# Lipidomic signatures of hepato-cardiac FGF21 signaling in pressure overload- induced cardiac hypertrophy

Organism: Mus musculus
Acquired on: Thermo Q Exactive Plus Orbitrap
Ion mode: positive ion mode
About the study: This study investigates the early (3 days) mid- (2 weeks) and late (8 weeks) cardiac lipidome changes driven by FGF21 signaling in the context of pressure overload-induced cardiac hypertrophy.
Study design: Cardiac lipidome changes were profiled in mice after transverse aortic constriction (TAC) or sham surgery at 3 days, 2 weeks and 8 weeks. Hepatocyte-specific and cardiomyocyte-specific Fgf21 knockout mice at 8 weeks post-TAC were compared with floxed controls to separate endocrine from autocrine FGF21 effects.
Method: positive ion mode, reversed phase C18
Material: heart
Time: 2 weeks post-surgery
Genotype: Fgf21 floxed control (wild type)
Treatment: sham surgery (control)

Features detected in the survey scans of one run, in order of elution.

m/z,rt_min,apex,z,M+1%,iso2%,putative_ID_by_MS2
884.7702,15.72,1.4e7,1,63,18,
996.7757,15.72,5.0e6,1,76,-,
882.7548,15.72,4.0e6,1,60,29,
629.5502,15.72,2.2e6,1,43,-,
922.7823,15.75,2.8e8,1,55,18,
948.7995,15.75,1.0e8,1,69,24,
949.7820,15.75,1.7e7,1,33,-,
992.8623,15.75,1.6e7,1,69,-,
794.7237,15.75,1.5e7,1,53,15,
964.8317,15.75,1.5e7,1,72,-,
1006.8785,15.75,9.0e6,1,70,-,
1018.8785,15.75,8.4e6,1,77,25,
908.7703,15.75,6.8e6,1,69,-,
897.7531,15.75,5.8e6,-,-,-,
768.7076,15.75,5.0e6,1,51,-,
1032.8926,15.75,4.8e6,1,65,-,
992.8364,15.75,2.9e6,1,70,-,
978.8466,15.75,2.8e6,-,-,-,
927.7405,15.75,2.5e6,-,-,-,
964.8073,15.75,2.3e6,1,62,-,
820.7381,15.78,1.2e8,1,52,14,TG 48:2; C51H94O6 [M+NH4]+
888.8012,15.78,1.2e7,1,60,-,
934.7849,15.78,1.1e7,1,66,-,TG 57:8; C60H100O6 [M+NH4]+
862.7859,15.78,1.0e7,1,57,-,
890.8169,15.78,9.0e6,1,51,16,
930.8470,15.78,6.2e6,1,64,-,
896.7506,15.78,5.9e6,-,-,-,
904.8323,15.78,5.3e6,1,63,22,
1024.8302,15.78,3.8e6,1,77,-,
960.8004,15.78,3.3e6,-,-,-,
888.7812,15.78,2.3e6,-,-,-,
846.7518,15.82,2.2e8,1,55,16,C53H96O6 [M+NH4]+
998.8143,15.82,1.3e7,1,68,-,TG 62:11; C65H104O6 [M+NH4]+
898.7775,15.85,1.1e9,1,31,14,
872.7677,15.85,1.0e9,1,58,18,
968.8625,15.85,4.4e7,1,68,24,
942.8464,15.85,3.7e7,1,69,21,
914.8154,15.85,3.1e7,1,62,5,
940.8318,15.85,2.8e7,1,66,27,
982.8782,15.85,1.6e7,1,67,25,
956.8628,15.85,1.4e7,1,64,21,
913.7945,15.85,7.6e6,1,54,30,
954.8472,15.85,5.3e6,1,64,43,
903.7396,15.85,4.9e6,1,67,19,
928.8316,15.85,4.6e6,1,63,23,
881.7578,15.85,3.9e6,-,-,-,
877.7249,15.85,3.3e6,1,85,-,
982.8514,15.85,2.4e6,1,81,28,
186.0578,15.85,2.1e6,-,-,-,
922.7826,15.88,2.1e8,1,67,-,
896.7698,15.88,1.8e8,1,62,-,
923.7687,15.88,2.8e7,-,-,-,
992.8621,15.88,1.6e7,1,68,-,
966.8471,15.88,1.2e7,1,73,65,
964.8317,15.88,1.1e7,1,68,-,
938.8160,15.88,7.7e6,1,94,86,C60H108NO6+
1006.8781,15.88,6.2e6,1,70,-,
981.8663,15.88,3.0e6,-,-,-,
948.7978,15.91,1.2e8,1,71,-,
974.8148,15.91,6.9e7,1,71,-,
949.7800,15.91,1.9e7,-,-,-,
974.7920,15.91,1.3e7,1,80,-,
925.7814,15.91,8.6e6,-,-,-,
990.8473,15.91,8.6e6,1,69,-,
1018.8783,15.91,8.2e6,1,70,-,
1032.8940,15.91,4.8e6,1,72,-,
1044.8938,15.91,3.5e6,1,75,-,
1016.8633,15.91,3.4e6,1,84,27,
1058.9095,15.91,2.3e6,1,70,-,
953.7553,15.91,2.1e6,-,-,-,
860.7701,15.95,3.0e7,1,59,18,TG 51:3; C54H98O6 [M+NH4]+
834.7547,15.95,1.8e7,1,56,16,TG 49:2; C52H96O6 [M+NH4]+
1000.8312,15.95,5.4e6,1,68,-,TG 62:10; C65H106O6 [M+NH4]+
904.7752,15.95,2.1e6,-,-,-,
886.7858,15.98,3.7e7,1,61,20,
912.8011,15.98,1.4e7,1,63,-,
899.7696,15.98,4.1e6,-,-,-,
924.7968,16.02,1.1e8,1,53,-,TG 56:6; C59H102O6 [M+NH4]+
950.8125,16.02,5.6e7,1,70,24,
977.8341,16.02,1.9e7,-,-,-,
951.7962,16.02,9.3e6,1,31,-,
994.8770,16.02,7.6e6,1,66,-,
936.8005,16.02,7.2e6,1,64,-,TG 57:7; C60H102O6 [M+NH4]+
910.7855,16.02,5.7e6,1,61,21,
1008.8930,16.02,5.2e6,1,69,-,C65H118NO6+
976.8059,16.02,4.8e6,1,63,-,
1020.8923,16.02,4.1e6,-,-,-,
1026.8470,16.02,2.8e6,1,76,-,C67H112NO6+
822.7538,16.05,8.7e7,1,51,14,TG 48:1; C51H96O6 [M+NH4]+
796.7390,16.05,2.4e7,1,51,-,TG 46:0; C49H94O6 [M+NH4]+
906.7905,16.05,1.3e7,1,64,-,
924.7802,16.05,9.4e6,-,-,-,
864.8016,16.05,7.8e6,1,64,-,
906.8472,16.05,4.0e6,1,64,-,
962.8158,16.05,2.7e6,-,-,-,
848.7688,16.09,4.4e8,1,56,16,TG 50:2; C53H98O6 [M+NH4]+
901.7834,16.09,4.9e7,1,58,10,
918.8463,16.09,1.9e7,1,59,20,
890.8165,16.09,1.5e7,1,62,-,
932.8627,16.09,6.4e6,1,73,19,
879.7405,16.09,3.4e6,1,53,-,
577.5187,16.09,3.4e6,1,49,-,C37H69O4+
890.7961,16.09,2.6e6,1,45,-,
874.7813,16.12,1.2e9,1,54,16,
900.7950,16.12,7.5e8,1,44,16,
944.8621,16.12,4.2e7,1,65,23,
970.8781,16.12,3.5e7,1,65,23,
916.8313,16.12,2.9e7,1,68,-,
958.8785,16.12,1.7e7,1,61,20,
601.5187,16.12,9.4e6,1,47,-,
575.5029,16.12,8.5e6,1,45,-,C37H67O4+
916.8105,16.12,4.8e6,-,-,-,
942.8242,16.12,4.1e6,1,60,-,
931.8502,16.12,3.5e6,-,-,-,
905.7552,16.12,3.4e6,1,56,-,
186.0578,16.12,2.7e6,-,-,-,
958.8521,16.12,2.6e6,1,54,-,
551.5030,16.12,2.6e6,-,-,-,
998.8724,16.12,2.1e6,-,-,-,
926.8143,16.15,1.4e8,1,68,24,
942.8472,16.15,2.5e7,1,70,27,
927.7969,16.15,1.8e7,1,36,6,
984.8939,16.15,1.6e7,1,70,27,
996.8939,16.15,1.0e7,1,71,-,
968.8632,16.15,7.1e6,1,66,100,C62H114NO6+
1010.9095,16.15,5.2e6,1,73,-,
984.8673,16.15,2.8e6,1,62,23,
924.7992,16.19,1.1e8,1,63,-,TG 56:6; C59H102O6 [M+NH4]+
950.8141,16.19,9.7e7,1,64,9,
976.8312,16.19,2.9e7,1,69,10,
951.7992,16.19,1.1e7,1,80,29,
994.8783,16.19,9.0e6,1,63,18,
1002.8473,16.19,8.8e6,1,76,-,TG 62:9; C65H108O6 [M+NH4]+
966.8473,16.19,8.3e6,1,72,-,C62H112NO6+
992.8635,16.19,7.5e6,-,-,-,
1020.8945,16.19,6.9e6,1,67,-,
1008.8941,16.19,4.8e6,-,-,-,
1034.9089,16.19,4.4e6,1,76,-,
976.8066,16.19,4.2e6,1,75,-,
836.7705,16.22,1.5e7,1,55,-,TG 49:1; C52H98O6 [M+NH4]+
810.7551,16.22,4.4e6,1,56,-,
888.7999,16.26,6.0e7,1,58,-,TG 53:3; C56H102O6 [M+NH4]+
862.7856,16.26,3.5e7,1,58,17,TG 51:2; C54H100O6 [M+NH4]+
914.8168,16.26,2.3e7,1,66,-,
858.7918,16.26,3.5e6,-,-,-,
908.8067,16.29,8.9e6,1,64,-,
882.7911,16.29,5.4e6,-,-,-,
1022.9084,16.29,3.5e6,1,72,-,
940.8317,16.29,3.2e6,-,-,-,TG 57:5; C60H106O6 [M+NH4]+
1036.9243,16.29,2.7e6,1,75,-,
934.8213,16.33,6.0e6,1,72,-,
938.8153,16.33,4.3e6,-,-,-,C60H108NO6+
964.8320,16.33,3.2e6,1,70,-,C62H106O6 [M+NH4]+
876.7971,16.36,5.4e8,1,44,13,
850.7849,16.36,3.7e8,1,57,16,
824.7705,16.36,7.6e7,1,52,14,
946.8778,16.36,2.6e7,1,68,23,
918.8471,16.36,2.0e7,1,64,11,
920.8621,16.36,2.0e7,1,64,18,
892.8324,16.36,1.6e7,1,59,29,
577.5185,16.36,1.4e7,1,37,-,C37H69O4+
960.8939,16.36,1.1e7,1,66,23,
934.8785,16.36,8.2e6,1,62,19,
603.5343,16.36,8.0e6,1,37,-,
551.5029,16.36,6.8e6,-,-,-,C35H67O4+
866.8171,16.36,4.4e6,1,58,-,
918.8257,16.36,3.4e6,-,-,-,
892.8123,16.36,2.9e6,-,-,-,
879.7906,16.36,2.8e6,-,-,-,
881.7562,16.36,2.1e6,1,50,-,
902.8105,16.39,5.6e8,1,49,14,
928.8300,16.39,1.5e8,1,67,22,
972.8935,16.39,3.2e7,1,65,22,
928.8095,16.39,3.1e7,1,79,27,
944.8628,16.39,2.2e7,1,63,20,
986.9094,16.39,1.3e7,1,70,24,
998.9093,16.39,9.8e6,1,71,-,
970.8787,16.39,6.3e6,1,72,81,
1012.9248,16.39,3.9e6,1,77,33,
944.8396,16.39,3.4e6,1,70,-,
601.5187,16.39,2.7e6,1,50,-,
907.7716,16.39,2.7e6,1,54,-,
1000.8892,16.39,2.0e6,1,52,-,
954.8458,16.42,2.9e7,1,68,23,TG 58:5; C61H108O6 [M+NH4]+
1004.8626,16.42,9.2e6,1,74,-,TG 62:8; C65H110O6 [M+NH4]+
884.8064,16.42,3.6e6,1,56,18,
910.8214,16.42,2.6e6,1,68,-,
952.8308,16.46,2.2e7,1,70,21,TG 58:6; C61H106O6 [M+NH4]+
979.8498,16.46,1.3e7,1,77,4,
1030.8782,16.46,3.6e6,1,71,-,
994.8783,16.46,3.3e6,1,66,-,
1022.9098,16.46,2.9e6,-,-,-,
979.8262,16.46,2.2e6,1,58,25,
890.8165,16.49,2.1e7,1,61,-,TG 53:2; C56H104O6 [M+NH4]+
864.8014,16.49,1.5e7,1,57,-,TG 51:1; C54H102O6 [M+NH4]+
838.7863,16.49,3.9e6,1,59,-,TG 49:0; C52H100O6 [M+NH4]+
916.8321,16.53,1.7e7,1,65,-,
942.8481,16.53,5.0e6,1,67,-,TG 57:4; C60H108O6 [M+NH4]+
834.7914,16.53,4.9e6,-,-,-,C53H104NO5+
968.8628,16.53,2.4e6,1,68,-,
